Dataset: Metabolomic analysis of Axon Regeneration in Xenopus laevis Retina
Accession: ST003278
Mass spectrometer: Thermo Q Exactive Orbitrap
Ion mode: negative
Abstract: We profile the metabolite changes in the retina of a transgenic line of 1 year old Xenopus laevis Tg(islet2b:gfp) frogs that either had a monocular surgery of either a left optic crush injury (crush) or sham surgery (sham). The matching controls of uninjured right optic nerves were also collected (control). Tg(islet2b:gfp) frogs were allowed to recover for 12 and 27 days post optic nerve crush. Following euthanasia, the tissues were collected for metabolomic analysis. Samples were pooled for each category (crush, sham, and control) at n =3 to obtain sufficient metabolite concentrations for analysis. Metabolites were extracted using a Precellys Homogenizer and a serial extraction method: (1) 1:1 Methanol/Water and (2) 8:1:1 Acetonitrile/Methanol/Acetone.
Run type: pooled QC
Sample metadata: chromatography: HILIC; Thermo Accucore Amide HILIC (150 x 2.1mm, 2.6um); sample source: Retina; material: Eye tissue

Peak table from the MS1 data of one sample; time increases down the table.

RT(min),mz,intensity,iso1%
3.85,264.934,8.0e3,-
3.85,270.065,7.5e3,-
3.85,170.943,7.3e3,-
3.85,309.101,7.3e3,-
3.85,586.315,6.9e3,-
3.85,104.953,5.2e3,-
3.85,237.090,5.2e3,-
3.85,169.928,4.6e3,-
3.87,566.346,3.9e4,-
3.90,138.859,1.0e5,-
3.90,248.960,4.6e4,-
3.90,135.970,3.9e4,-
3.90,316.948,2.0e4,-
3.90,236.080,1.5e4,-
3.90,87.007,1.4e4,-
3.90,75.007,1.3e4,-
3.90,132.870,1.3e4,-
3.90,197.963,1.1e4,-
3.90,384.935,9.2e3,-
3.90,127.000,8.5e3,-
3.90,172.940,6.9e3,-
3.90,218.099,6.8e3,-
3.90,180.878,6.4e3,-
3.90,260.039,4.7e3,-
3.90,259.963,4.6e3,-
3.95,267.073,1.2e4,-
3.95,132.864,9.3e3,-
3.95,539.318,5.2e3,-
3.95,541.334,5.0e3,-
3.99,157.871,5.4e4,-
3.99,159.868,2.2e4,-
3.99,142.896,1.0e4,-
3.99,180.813,5.5e3,-
3.99,87.714,5.3e3,-
4.04,172.091,5.1e4,-
4.04,172.064,9.5e3,-
4.06,172.091,7.1e4,18
4.06,172.083,6.4e4,-
4.06,135.970,3.8e4,-
4.06,156.056,3.5e4,-
4.06,196.047,2.8e4,-
4.06,540.331,1.7e4,-
4.06,172.094,1.5e4,-
4.06,538.315,1.4e4,-
4.06,247.128,7.0e3,-
4.06,161.875,5.8e3,-
4.06,433.236,5.8e3,-
4.06,238.858,4.8e3,-
4.09,182.022,1.1e4,-
4.09,218.088,7.4e3,-
4.09,211.805,5.3e3,-
4.09,98.023,5.1e3,-
4.09,172.147,5.0e3,-
4.09,789.423,4.8e3,-
4.11,107.993,7.5e4,-
4.11,150.041,5.5e4,-
4.11,112.998,2.6e4,-
4.11,130.983,1.0e4,-
4.13,173.084,7.9e4,-
4.13,144.991,4.0e4,-
4.13,159.868,1.9e4,-
4.13,172.105,4.9e3,-
4.15,193.815,9.9e4,-
4.15,189.931,7.0e4,-
4.15,196.811,3.9e4,-
4.15,214.879,3.2e4,-
4.15,185.865,1.7e4,-
4.15,216.877,1.1e4,-
4.15,188.861,1.1e4,-
4.15,159.878,7.6e3,-
4.15,180.989,6.1e3,-
4.15,71.012,6.0e3,-
4.15,172.027,5.9e3,-
4.16,158.846,4.4e4,-
4.16,222.829,8.8e3,-
4.16,141.867,7.5e3,-
4.16,213.883,5.9e3,-
4.16,172.097,4.9e3,-
4.18,198.808,6.4e4,-
4.18,224.826,9.2e3,-
4.18,213.802,6.4e3,-
4.18,241.758,5.6e3,-
4.18,243.755,4.6e3,-
4.23,186.001,5.8e4,-
4.23,138.859,4.7e4,-
4.23,91.012,7.5e3,-
4.25,200.805,1.0e5,-
4.25,161.841,1.0e5,-
4.25,144.991,3.8e4,-
4.25,199.808,2.4e4,-
4.25,138.920,2.0e4,-
4.25,159.868,1.8e4,-
4.25,90.979,1.6e4,-
4.25,90.997,1.1e4,-
4.25,199.799,1.0e4,-
4.25,149.950,8.2e3,-
4.25,135.075,7.7e3,-
4.25,172.064,7.7e3,-
4.25,172.027,7.7e3,-
4.25,172.102,5.6e3,-
4.25,603.305,5.6e3,-
4.25,90.987,4.7e3,-
4.27,208.058,1.1e4,-
4.30,248.960,2.0e4,-
4.30,182.022,1.0e4,-
4.30,131.990,7.4e3,-
4.30,87.720,6.2e3,-
4.30,188.015,5.7e3,-
4.30,118.000,5.6e3,-
4.30,557.321,5.4e3,-
4.30,159.981,5.2e3,-
4.30,528.286,4.8e3,-
4.32,138.859,5.4e4,-
4.32,130.991,6.0e3,-
4.34,173.084,1.0e5,11
4.34,258.819,3.6e4,-
4.34,602.302,1.4e4,-
4.34,182.929,1.3e4,-
4.34,155.910,1.2e4,-
4.34,130.888,1.1e4,-
4.34,157.907,1.1e4,-
4.34,126.880,1.0e4,-
4.34,129.975,1.0e4,-
4.34,293.114,1.0e4,-
4.34,154.898,8.5e3,-
4.34,473.707,6.8e3,-
4.34,284.081,6.8e3,-
4.34,87.713,6.7e3,-
4.34,110.898,6.6e3,-
4.34,199.777,5.7e3,-
4.34,309.958,5.0e3,-
4.36,158.978,1.1e5,-
4.36,287.084,9.0e4,-
4.36,163.838,8.1e4,-
4.36,336.078,7.2e4,-
4.36,222.080,7.0e4,-
4.36,84.950,6.5e4,-
4.36,203.844,6.4e4,-
4.36,148.949,5.7e4,-
4.36,215.868,5.6e4,-
4.36,125.899,5.3e4,8
4.36,223.849,5.2e4,-
4.36,125.898,4.7e4,9
4.36,161.849,4.7e4,-
4.36,179.841,4.5e4,-
4.36,163.846,4.2e4,-
4.36,138.920,4.2e4,-
4.36,156.056,3.9e4,-
4.36,217.865,3.6e4,-
4.36,220.814,3.1e4,-
4.36,252.109,3.1e4,19
4.36,189.857,3.1e4,-
4.36,157.862,3.0e4,-
4.36,140.917,2.9e4,-
4.36,107.985,2.9e4,-
4.36,256.822,2.9e4,-
4.36,569.271,2.6e4,-
4.36,223.798,2.4e4,-
4.36,299.866,2.4e4,-
4.36,208.837,2.3e4,-
4.36,297.869,2.2e4,-
4.36,199.798,2.2e4,-
4.36,164.839,2.1e4,-
4.36,150.946,2.1e4,-
4.36,231.931,2.0e4,-
4.36,206.840,2.0e4,-
4.36,261.813,1.9e4,-
4.36,265.851,1.9e4,-
4.36,469.712,1.8e4,-
4.36,138.019,1.6e4,-
4.36,210.071,1.6e4,-
4.36,165.939,1.6e4,-
4.36,172.993,1.6e4,-
4.36,314.112,1.5e4,-
4.36,181.838,1.5e4,-
4.36,119.946,1.4e4,-
4.36,251.115,1.4e4,-
4.36,260.816,1.3e4,-
4.36,411.653,1.2e4,-
4.36,114.989,1.2e4,-
4.36,166.017,1.2e4,-
4.36,229.884,1.1e4,-
4.36,129.993,1.1e4,-
4.36,108.901,1.0e4,-
4.36,248.973,1.0e4,-
4.36,109.982,1.0e4,-
4.36,151.025,9.2e3,-
4.36,122.893,7.7e3,-
4.36,124.954,7.4e3,-
4.36,87.713,6.9e3,-
4.36,72.942,6.1e3,-
4.36,144.034,5.5e3,-
4.36,604.299,5.1e3,-
4.37,212.979,1.1e5,-
4.37,441.681,4.6e4,-
4.37,439.684,4.4e4,-
4.37,199.799,4.1e4,-
4.37,218.817,3.4e4,-
4.37,437.687,2.5e4,-
4.37,159.859,2.1e4,-
4.37,467.716,2.0e4,-
4.37,413.650,1.7e4,-
4.37,125.872,1.3e4,-
4.37,222.811,1.1e4,-
4.37,87.715,1.1e4,-
4.37,199.832,1.0e4,-
4.37,199.796,9.2e3,-
4.37,118.991,7.8e3,-
4.37,199.880,7.5e3,-
4.37,131.035,6.8e3,-
4.37,261.144,6.2e3,-
4.37,199.730,5.9e3,-
4.37,172.940,5.9e3,-
4.37,119.993,5.6e3,-
4.37,409.656,5.1e3,-
4.39,126.935,2.8e4,-
4.39,87.007,6.7e3,-
4.39,71.012,6.5e3,-
4.42,568.268,1.0e5,-
4.42,156.056,2.1e4,-
4.42,162.834,1.9e4,-
4.42,197.836,1.7e4,-
4.42,195.825,1.3e4,-
4.42,199.812,1.0e4,-
4.42,197.820,1.0e4,-
4.42,195.839,9.9e3,-
4.42,153.991,9.6e3,-
4.42,172.099,9.0e3,-
4.44,105.018,9.0e4,-
4.44,199.810,3.1e4,-
4.46,87.719,1.0e4,-
4.46,91.634,5.9e3,-
4.48,172.093,1.9e4,-
4.48,112.982,7.3e3,-
4.51,195.805,1.0e5,-
4.51,236.096,9.6e4,13
4.51,163.838,9.0e4,-
4.51,250.111,9.0e4,-
4.51,84.950,8.6e4,-
4.51,499.723,8.5e4,-
4.51,497.726,7.9e4,-
4.51,223.849,7.4e4,-
4.51,189.931,7.2e4,-
4.51,195.806,7.2e4,-
4.51,174.045,7.0e4,-
4.51,138.859,6.7e4,-
4.51,137.008,6.5e4,-
4.51,386.075,6.1e4,-
4.51,199.799,6.0e4,-
4.51,177.844,5.9e4,-
4.51,180.972,5.9e4,-
4.51,172.083,5.6e4,-
4.51,501.720,5.3e4,-
4.51,194.103,5.2e4,-
4.51,232.109,5.1e4,-
4.51,172.091,5.0e4,-
4.51,179.841,4.9e4,-
4.51,107.993,4.9e4,-
4.51,169.873,4.9e4,-
4.51,176.042,4.8e4,-
4.51,248.960,4.7e4,-
4.51,195.804,4.1e4,-
4.51,199.800,3.8e4,-
4.51,253.827,3.4e4,-
4.51,257.053,3.3e4,-
4.51,184.074,3.3e4,-
4.51,265.851,3.3e4,-
4.51,105.959,3.2e4,-
4.51,224.077,3.2e4,-
4.51,423.207,3.1e4,-
4.51,162.835,3.1e4,-
4.51,316.948,2.9e4,-
4.51,102.956,2.8e4,-
4.51,503.717,2.7e4,-
4.51,495.729,2.7e4,-
4.51,209.061,2.7e4,-
4.51,231.071,2.6e4,-
4.51,165.843,2.1e4,-
4.51,129.975,2.1e4,-
4.51,92.927,2.1e4,-
4.51,186.071,1.9e4,-
4.51,307.961,1.9e4,-
4.51,164.926,1.9e4,-
4.51,418.081,1.8e4,-
4.51,181.899,1.7e4,-
4.51,119.946,1.7e4,-
4.51,293.089,1.7e4,-
4.51,103.014,1.6e4,-
4.51,436.071,1.5e4,-
4.51,337.081,1.5e4,-
4.51,87.723,1.5e4,-
4.51,126.979,1.5e4,-
4.51,594.322,1.5e4,-
4.51,318.087,1.4e4,-
4.51,127.869,1.4e4,-
4.51,395.175,1.2e4,-
4.51,220.100,1.1e4,-
4.51,135.019,1.1e4,-
4.51,211.058,1.1e4,-
4.51,87.719,1.1e4,-
4.51,116.003,1.0e4,-
4.51,94.989,1.0e4,-
4.51,223.083,1.0e4,-
4.51,298.943,9.7e3,-
4.51,311.169,9.2e3,-
4.51,259.823,8.9e3,-
4.51,321.103,8.7e3,-
4.51,132.869,8.3e3,-
4.51,87.720,8.2e3,-
4.51,104.953,7.7e3,-
4.51,254.106,7.5e3,-
4.53,162.842,3.5e4,-
4.53,174.955,3.0e4,-
4.53,140.917,2.3e4,-
4.53,157.862,1.9e4,-
4.53,181.838,1.2e4,-
4.53,116.927,9.0e3,-
4.53,118.930,8.8e3,-
4.53,91.876,8.1e3,-
4.53,199.776,7.8e3,-
4.53,362.970,7.8e3,-
4.53,270.065,7.5e3,-
4.53,186.863,6.5e3,-
4.56,144.991,3.5e4,-
4.56,208.069,1.6e4,-
4.56,124.990,1.4e4,-
4.56,197.733,1.3e4,-
4.56,164.004,9.1e3,-
4.56,195.838,8.5e3,-
4.56,110.999,8.2e3,-
4.56,432.096,7.3e3,-
4.58,195.815,5.6e4,-
4.58,162.835,1.8e4,-
4.60,107.993,6.3e4,-
4.60,249.099,1.3e4,-
4.60,87.717,1.3e4,-
4.60,87.716,1.0e4,-
4.60,87.716,8.0e3,-
4.62,197.812,7.5e4,-
4.62,160.838,2.9e4,-
4.62,94.003,2.6e4,-
4.62,789.430,2.0e4,-
4.62,267.848,1.7e4,-
4.62,156.056,1.6e4,-
4.62,87.719,1.4e4,-
4.62,409.191,1.4e4,-
4.62,96.959,1.4e4,-
4.62,87.714,1.4e4,-
4.62,789.452,1.2e4,-
4.62,387.078,1.1e4,-
4.62,87.718,1.1e4,-
4.62,329.153,1.0e4,-
4.62,300.031,7.9e3,-
4.63,260.816,7.9e3,-
4.65,68.994,4.7e4,-
4.67,187.860,5.9e4,-
4.67,189.857,3.4e4,-
4.67,160.838,2.0e4,-
4.67,300.097,1.5e4,-
4.69,138.859,4.3e4,-
4.69,225.897,1.5e4,-
4.69,180.988,5.1e3,-
4.70,177.865,6.2e3,-
4.72,112.987,1.0e4,-
4.72,172.094,6.9e3,-
4.74,189.857,3.3e4,-
4.74,206.012,2.2e4,-
4.74,197.733,9.8e3,-
4.74,293.176,8.9e3,-
4.74,124.954,5.6e3,-
4.77,125.899,9.0e4,-
4.77,190.928,7.6e4,-
4.77,195.806,7.4e4,-
4.77,179.902,5.2e4,-
4.77,221.800,4.9e4,-
4.77,157.872,4.8e4,-
4.77,172.091,4.5e4,-
4.77,68.994,3.9e4,-
4.77,127.896,3.8e4,-
4.77,105.959,2.8e4,-
4.77,223.798,2.5e4,25
4.77,305.963,2.5e4,-
4.77,249.942,2.4e4,-
4.77,159.868,2.2e4,-
4.77,197.777,1.9e4,-
4.77,294.982,1.7e4,-
4.77,172.092,1.7e4,-
4.77,121.003,1.7e4,-
4.77,195.781,1.5e4,-
4.77,248.973,1.3e4,-
4.77,203.946,1.2e4,-
4.77,114.989,1.2e4,-
4.77,368.084,1.2e4,-
4.77,447.672,1.1e4,-
4.77,440.685,1.1e4,-
4.77,275.824,1.1e4,-
4.77,110.999,9.6e3,-
4.77,118.003,9.3e3,-
4.77,135.912,9.0e3,-
4.77,284.081,8.7e3,-
